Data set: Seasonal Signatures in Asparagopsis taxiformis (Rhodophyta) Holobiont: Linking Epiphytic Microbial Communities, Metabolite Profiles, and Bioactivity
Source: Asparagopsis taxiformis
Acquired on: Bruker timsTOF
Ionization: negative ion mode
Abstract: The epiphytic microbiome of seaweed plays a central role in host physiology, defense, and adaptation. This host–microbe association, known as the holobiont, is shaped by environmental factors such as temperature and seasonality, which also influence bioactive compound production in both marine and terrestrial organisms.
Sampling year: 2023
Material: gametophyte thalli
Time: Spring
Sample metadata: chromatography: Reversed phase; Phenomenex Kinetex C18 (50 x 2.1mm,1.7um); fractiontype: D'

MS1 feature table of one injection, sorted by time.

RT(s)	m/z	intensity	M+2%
11	264.9268	1.8e3	-
22	350.8714	1.3e3	-
23	235.9056	1.3e3	-
30	136.9246	2.8e3	-
30	306.8476	2.5e3	-
30	192.9146	2.4e3	-
30	194.9125	2.4e3	-
31	176.8985	2.9e3	-
31	358.8425	2.8e3	-
31	416.6823	2.8e3	-
31	397.7888	2.8e3	-
31	138.8756	2.5e3	-
31	406.7830	2.4e3	-
31	176.9363	2.2e3	-
33	122.9677	2.0e3	-
38	450.6876	1.6e3	-
38	446.6919	1.5e3	-
38	286.8574	1.3e3	-
39	356.8449	2.5e3	-
41	448.6901	2.1e3	-
41	354.8466	1.8e3	-
43	294.9040	1.7e3	-
44	171.9475	2.5e3	-
44	228.9327	2.4e3	-
44	213.8513	1.9e3	-
44	217.8474	1.6e3	-
44	276.8555	1.2e3	-
46	334.8972	1.6e3	-
47	206.9505	2.0e3	-
47	109.9334	1.5e3	-
50	228.8514	2.3e3	-
50	184.8834	1.6e3	-
50	111.9306	1.2e3	-
51	246.9290	1.5e3	-
52	232.8472	2.4e3	-
52	248.8245	1.4e3	-
56	280.9052	1.5e3	-
56	158.8453	1.1e3	-
56	100.9732	1.1e3	-
62	202.0280	1.5e3	-
